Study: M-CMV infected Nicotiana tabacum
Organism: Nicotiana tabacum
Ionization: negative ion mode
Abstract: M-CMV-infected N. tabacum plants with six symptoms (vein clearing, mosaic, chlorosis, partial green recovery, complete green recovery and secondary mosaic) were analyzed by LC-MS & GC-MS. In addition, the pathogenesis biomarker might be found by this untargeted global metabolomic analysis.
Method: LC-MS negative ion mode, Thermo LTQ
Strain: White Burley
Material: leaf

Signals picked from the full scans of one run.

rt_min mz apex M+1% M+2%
3.39 315.0 2.8e3 - -
3.39 385.2 1.8e3 - -
3.39 356.5 1.3e3 - -
3.39 392.2 1.2e3 - -
3.39 265.1 1.2e3 - -
3.40 431.1 3.9e3 - -
3.40 223.1 3.2e3 - -
3.40 631.1 1.9e3 46 -
3.40 447.3 1.8e3 44 -
3.40 300.2 1.5e3 - -
3.40 626.5 1.1e3 - -
3.41 187.1 6.7e3 - -
3.41 685.2 2.9e3 61 -
3.41 825.3 1.8e3 49 -
3.41 524.4 1.4e3 - -
3.41 391.3 1.4e3 - -
3.41 500.5 1.1e3 - -
3.41 590.3 1.0e3 - -
3.41 240.0 6.4e3 - -
3.41 211.1 2.2e3 - -
3.41 373.1 2.0e3 37 -
3.42 820.2 2.1e3 - -
3.43 819.3 9.7e3 39 22
3.43 243.1 5.6e3 - -
3.43 226.1 2.1e3 - -
3.43 345.3 1.4e3 - -
3.43 497.1 1.4e3 - -
3.43 267.1 1.3e3 - -
3.43 439.4 1.3e3 - -
3.44 160.3 2.0e3 - -
3.44 220.1 2.0e3 - -
3.45 569.3 5.7e3 37 11
3.45 921.3 2.6e3 87 -
3.45 263.2 1.9e3 - -
3.45 245.0 4.8e3 - -
3.45 709.5 1.3e3 64 -
3.46 598.0 7.5e3 26 -
3.46 623.4 2.9e3 - -
3.47 343.3 5.4e3 30 -
3.47 221.0 4.2e3 - -
3.47 477.1 4.1e3 20 -
3.47 518.2 2.9e3 - -
3.47 311.3 2.9e3 - -
3.47 331.2 2.1e3 - -
3.47 539.2 2.0e3 - -
3.47 491.2 1.7e3 - -
3.47 912.0 1.5e3 - -
3.47 540.2 1.1e3 - -
3.47 561.1 1.1e3 - -
3.47 452.5 1.0e3 - -
3.48 419.3 7.7e3 30 16
3.48 317.3 2.9e3 - -
3.48 954.3 2.5e3 - -
3.48 538.8 2.0e3 - -
3.48 433.2 1.8e3 - -
3.48 312.3 1.2e3 - -
3.49 501.0 8.5e3 39 17
3.49 252.1 4.8e3 - -
3.49 254.4 3.0e3 - -
3.49 399.3 2.6e3 41 -
3.49 453.2 2.1e3 - -
3.49 519.1 1.0e4 31 13
3.49 142.2 7.3e3 - -
3.49 760.0 6.4e3 39 -
3.49 413.2 1.9e3 - -
3.49 514.5 9.8e2 - -
3.50 549.3 4.7e3 30 -
3.50 525.3 3.3e3 27 -
3.50 517.3 2.1e3 - -
3.50 578.6 1.9e3 - -
3.50 141.1 1.9e3 - -
3.50 577.4 1.8e3 - -
3.50 444.4 1.1e3 - -
3.50 547.3 9.9e2 - -
3.51 323.2 2.5e3 - -
3.51 603.3 2.0e3 - -
3.51 231.1 1.2e3 - -
3.52 601.1 3.0e3 - -
3.52 307.2 1.8e3 - -
3.52 465.4 1.4e3 - -
3.52 295.2 1.1e3 - -
3.53 684.5 5.8e3 36 -
3.53 311.3 3.6e3 - -
3.53 666.4 1.8e3 - -
3.53 497.3 1.1e3 - -
3.53 533.5 1.0e3 - -
3.53 536.3 1.0e3 - -
3.54 217.1 3.4e3 19 -
3.54 457.1 2.6e3 - -
3.54 646.4 2.5e3 - -
3.54 505.4 1.9e3 - -
3.54 488.4 1.2e3 - -
3.54 377.2 1.2e3 - -
3.54 839.4 1.1e3 40 -
3.54 891.1 1.0e3 - -
3.54 144.2 5.2e3 - -
3.54 442.3 4.3e3 40 -
3.54 154.1 2.4e3 - -
3.55 328.3 2.6e3 - -
3.55 819.3 1.9e3 - -
